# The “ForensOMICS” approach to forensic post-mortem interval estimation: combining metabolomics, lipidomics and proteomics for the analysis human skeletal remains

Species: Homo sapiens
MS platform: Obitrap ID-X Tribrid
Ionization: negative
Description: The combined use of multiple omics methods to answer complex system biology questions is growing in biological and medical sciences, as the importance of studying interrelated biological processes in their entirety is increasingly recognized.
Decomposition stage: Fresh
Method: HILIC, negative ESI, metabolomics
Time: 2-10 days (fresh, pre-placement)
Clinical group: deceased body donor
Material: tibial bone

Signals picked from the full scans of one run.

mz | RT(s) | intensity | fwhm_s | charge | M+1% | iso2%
376.146 | 102 | 4.2e4 | 5 | - | - | -
388.171 | 102 | 4.2e4 | 8 | - | - | -
600.334 | 102 | 4.1e4 | 6 | - | - | -
479.261 | 102 | 3.9e4 | 7 | - | - | -
377.159 | 102 | 3.9e4 | 11 | - | - | -
594.323 | 102 | 3.8e4 | 5 | - | - | -
669.356 | 102 | 3.6e4 | 12 | - | - | -
482.260 | 102 | 3.2e4 | 11 | - | - | -
353.181 | 103 | 8.7e4 | 8 | - | - | -
803.068 | 103 | 8.6e4 | 4 | - | - | -
506.987 | 103 | 7.8e4 | 5 | - | - | -
376.182 | 103 | 7.5e4 | 2 | - | - | -
583.001 | 103 | 6.8e4 | 2 | - | - | -
468.968 | 103 | 6.7e4 | 4 | - | - | -
399.186 | 103 | 6.6e4 | 8 | - | - | -
434.215 | 103 | 6.3e4 | 2 | - | - | -
486.255 | 103 | 5.9e4 | 8 | - | - | -
381.263 | 103 | 5.7e4 | 7 | - | - | -
598.318 | 103 | 5.3e4 | 5 | - | - | -
391.174 | 103 | 4.6e4 | 3 | - | - | -
606.324 | 103 | 4.1e4 | 5 | - | - | -
427.217 | 103 | 3.7e4 | 8 | - | - | -
466.228 | 103 | 3.6e4 | 9 | - | - | -
475.269 | 104 | 9.9e4 | 5 | - | - | -
519.276 | 104 | 7.7e4 | 4 | - | - | -
363.179 | 104 | 5.8e4 | 5 | - | - | -
553.297 | 104 | 5.5e4 | 8 | - | - | -
414.234 | 104 | 5.1e4 | 7 | - | - | -
634.318 | 104 | 4.7e4 | 8 | - | - | -
493.276 | 104 | 3.7e4 | 12 | - | - | -
625.328 | 104 | 3.4e4 | 8 | - | - | -
386.202 | 104 | 3.3e4 | 9 | - | - | -
551.318 | 104 | 3.0e4 | 5 | - | - | -
352.197 | 104 | 3.0e4 | 8 | - | - | -
664.063 | 104 | 1.3e5 | 5 | 1 | 58 | -
535.019 | 104 | 1.1e5 | 6 | - | - | -
449.273 | 104 | 7.7e4 | 10 | - | - | -
396.223 | 104 | 6.7e4 | 9 | - | - | -
523.287 | 104 | 6.5e4 | 11 | - | - | -
401.239 | 104 | 6.1e4 | 9 | - | - | -
518.280 | 104 | 5.9e4 | 4 | - | - | -
379.227 | 104 | 5.8e4 | 8 | - | - | -
412.255 | 104 | 4.9e4 | 11 | - | - | -
480.245 | 104 | 3.8e4 | 11 | - | - | -
379.196 | 104 | 3.2e4 | 4 | - | - | -
448.218 | 104 | 3.0e4 | 6 | - | - | -
361.237 | 105 | 1.0e5 | 13 | - | - | -
426.234 | 105 | 9.4e4 | 8 | - | - | -
506.289 | 105 | 7.7e4 | 4 | - | - | -
440.250 | 105 | 7.5e4 | 8 | - | - | -
359.192 | 105 | 6.3e4 | 8 | - | - | -
880.454 | 105 | 5.3e4 | 6 | - | - | -
489.322 | 105 | 4.9e4 | 4 | - | - | -
522.284 | 105 | 4.2e4 | 5 | - | - | -
473.169 | 105 | 3.0e4 | 6 | - | - | -
371.192 | 105 | 1.0e5 | 7 | - | - | -
373.208 | 105 | 7.1e4 | 4 | - | - | -
399.223 | 105 | 6.7e4 | 8 | - | - | -
397.207 | 105 | 6.2e4 | 8 | - | - | -
568.305 | 105 | 5.2e4 | 11 | - | - | -
444.244 | 105 | 5.1e4 | 9 | - | - | -
413.202 | 105 | 4.9e4 | 9 | - | - | -
612.951 | 105 | 4.9e4 | 6 | - | - | -
579.342 | 105 | 3.4e4 | 4 | - | - | -
431.227 | 105 | 3.3e4 | 4 | - | - | -
387.223 | 105 | 3.2e4 | 7 | - | - | -
368.228 | 105 | 3.2e4 | 5 | - | - | -
355.197 | 106 | 1.1e5 | 7 | - | - | -
420.281 | 106 | 1.0e5 | 10 | - | - | -
387.273 | 106 | 9.7e4 | 8 | - | - | -
422.281 | 106 | 8.8e4 | 12 | - | - | -
470.260 | 106 | 8.3e4 | 7 | - | - | -
398.239 | 106 | 8.2e4 | 4 | - | - | -
384.248 | 106 | 7.1e4 | 8 | - | - | -
437.215 | 106 | 6.8e4 | 15 | - | - | -
367.197 | 106 | 6.5e4 | 11 | - | - | -
375.273 | 106 | 6.4e4 | 12 | - | - | -
536.299 | 106 | 6.0e4 | 6 | - | - | -
444.281 | 106 | 6.0e4 | 8 | - | - | -
565.333 | 106 | 4.9e4 | 10 | - | - | -
611.343 | 106 | 4.4e4 | 6 | - | - | -
550.314 | 106 | 4.4e4 | 4 | - | - | -
611.309 | 106 | 4.1e4 | 14 | - | - | -
520.304 | 106 | 4.0e4 | 8 | - | - | -
709.451 | 106 | 3.5e4 | 7 | - | - | -
409.221 | 106 | 3.3e4 | 8 | - | - | -
452.249 | 106 | 3.2e4 | 8 | - | - | -
365.180 | 106 | 3.1e4 | 5 | - | - | -
476.272 | 106 | 3.0e4 | 4 | - | - | -
383.228 | 107 | 6.8e4 | 8 | - | - | -
468.244 | 107 | 5.6e4 | 8 | - | - | -
454.265 | 107 | 5.1e4 | 7 | - | - | -
442.265 | 107 | 4.7e4 | 8 | - | - | -
429.233 | 107 | 4.7e4 | 8 | - | - | -
552.310 | 107 | 3.9e4 | 7 | - | - | -
459.006 | 107 | 3.6e4 | 9 | - | - | -
369.262 | 107 | 3.4e4 | 8 | - | - | -
466.265 | 107 | 3.2e4 | 4 | - | - | -
625.361 | 107 | 3.0e4 | 7 | - | - | -
472.276 | 107 | 6.6e4 | 8 | - | - | -
385.207 | 107 | 6.4e4 | 8 | - | - | -
435.201 | 107 | 6.3e4 | 7 | - | - | -
484.276 | 107 | 3.6e4 | 8 | - | - | -
369.212 | 108 | 1.1e5 | 6 | - | - | -
401.121 | 108 | 6.3e4 | 7 | - | - | -
366.142 | 108 | 5.7e4 | 11 | - | - | -
381.212 | 108 | 5.5e4 | 12 | - | - | -
583.344 | 108 | 5.2e4 | 19 | - | - | -
371.228 | 108 | 4.8e4 | 8 | - | - | -
637.088 | 108 | 4.7e4 | 7 | - | - | -
413.239 | 108 | 4.7e4 | 9 | - | - | -
582.318 | 108 | 4.7e4 | 6 | - | - | -
576.970 | 108 | 4.2e4 | 8 | - | - | -
430.265 | 108 | 3.6e4 | 9 | - | - | -
489.212 | 108 | 3.5e4 | 7 | - | - | -
557.329 | 108 | 3.4e4 | 5 | - | - | -
457.243 | 108 | 3.1e4 | 12 | - | - | -
681.388 | 108 | 2.9e4 | 6 | - | - | -
724.870 | 108 | 1.1e5 | 9 | - | - | -
415.254 | 108 | 1.0e5 | 6 | - | - | -
559.022 | 108 | 8.8e4 | 8 | - | - | -
453.924 | 108 | 5.7e4 | 8 | - | - | -
855.064 | 108 | 5.7e4 | 6 | - | - | -
500.307 | 108 | 5.0e4 | 6 | - | - | -
558.999 | 108 | 5.0e4 | 8 | - | - | -
585.360 | 108 | 4.9e4 | 8 | - | - | -
413.157 | 108 | 4.8e4 | 7 | - | - | -
610.353 | 108 | 4.5e4 | 8 | - | - | -
806.213 | 108 | 4.5e4 | 6 | - | - | -
605.082 | 108 | 4.2e4 | 5 | - | - | -
581.328 | 108 | 3.5e4 | 12 | - | - | -
415.137 | 108 | 3.5e4 | 6 | - | - | -
462.329 | 108 | 3.3e4 | 9 | - | - | -
667.407 | 108 | 3.2e4 | 5 | - | - | -
593.357 | 108 | 3.0e4 | 4 | - | - | -
468.281 | 108 | 2.9e4 | 8 | - | - | -
378.917 | 109 | 1.4e5 | 36 | - | - | -
433.126 | 109 | 1.3e5 | 7 | 1 | 23 | -
501.113 | 109 | 1.1e5 | 6 | - | - | -
397.243 | 109 | 8.1e4 | 7 | - | - | -
569.100 | 109 | 7.5e4 | 6 | - | - | -
787.077 | 109 | 7.3e4 | 6 | - | - | -
369.249 | 109 | 6.0e4 | 8 | - | - | -
469.108 | 109 | 5.8e4 | 7 | - | - | -
403.209 | 109 | 5.0e4 | 10 | 1 | 38 | -
596.336 | 109 | 4.8e4 | 6 | - | - | -
705.075 | 109 | 4.1e4 | 6 | - | - | -
537.095 | 109 | 4.0e4 | 6 | - | - | -
464.328 | 109 | 3.9e4 | 12 | - | - | -
583.170 | 109 | 3.9e4 | 9 | - | - | -
645.323 | 109 | 3.8e4 | 6 | - | - | -
498.291 | 109 | 3.6e4 | 8 | - | - | -
773.062 | 109 | 3.6e4 | 5 | - | - | -
613.354 | 109 | 3.5e4 | 5 | - | - | -
808.830 | 109 | 3.5e4 | 9 | - | - | -
358.197 | 109 | 3.1e4 | 6 | - | - | -
527.318 | 109 | 3.0e4 | 8 | - | - | -
644.444 | 109 | 3.0e4 | 8 | - | - | -
443.227 | 109 | 2.9e4 | 4 | - | - | -
651.103 | 109 | 1.3e5 | 6 | 1 | 23 | -
719.090 | 109 | 1.1e5 | 6 | - | - | -
650.865 | 109 | 1.0e5 | 11 | - | - | -
493.317 | 109 | 6.3e4 | 9 | - | - | -
792.857 | 109 | 6.3e4 | 9 | - | - | -
599.090 | 109 | 5.4e4 | 3 | - | - | -
481.145 | 109 | 5.2e4 | 5 | - | - | -
358.992 | 109 | 5.1e4 | 9 | - | - | -
361.198 | 109 | 4.9e4 | 8 | - | - | -
407.205 | 109 | 4.8e4 | 11 | - | - | -
499.237 | 109 | 4.4e4 | 6 | - | - | -
510.879 | 109 | 4.3e4 | 12 | - | - | -
395.128 | 109 | 4.3e4 | 6 | - | - | -
730.824 | 109 | 4.2e4 | 4 | - | - | -
860.843 | 109 | 3.8e4 | 8 | - | - | -
425.238 | 109 | 3.5e4 | 8 | - | - | -
954.980 | 109 | 3.4e4 | 8 | - | - | -
441.124 | 109 | 3.4e4 | 6 | - | - | -
377.218 | 109 | 3.4e4 | 6 | - | - | -
509.112 | 109 | 3.4e4 | 4 | - | - | -
362.939 | 109 | 3.3e4 | 10 | - | - | -
550.350 | 109 | 3.1e4 | 5 | - | - | -
431.030 | 109 | 3.1e4 | 23 | - | - | -
839.123 | 109 | 3.0e4 | 9 | - | - | -
367.134 | 109 | 2.9e4 | 4 | - | - | -
515.182 | 110 | 5.8e4 | 10 | - | - | -
374.905 | 110 | 4.9e4 | 38 | - | - | -
662.948 | 110 | 4.6e4 | 8 | - | - | -
923.051 | 110 | 3.5e4 | 6 | - | - | -
514.891 | 111 | 1.2e5 | 39 | - | - | -
499.188 | 111 | 6.5e4 | 11 | - | - | -
580.323 | 111 | 5.8e4 | 13 | - | - | -
539.357 | 111 | 5.4e4 | 11 | - | - | -
584.119 | 111 | 5.1e4 | 6 | - | - | -
443.285 | 111 | 4.8e4 | 6 | - | - | -
578.867 | 111 | 4.8e4 | 9 | - | - | -
417.218 | 111 | 4.3e4 | 8 | - | - | -
395.228 | 111 | 4.1e4 | 8 | - | - | -
362.239 | 111 | 4.1e4 | 12 | - | - | -
425.275 | 111 | 3.9e4 | 5 | - | - | -
375.040 | 111 | 3.7e4 | 12 | - | - | -
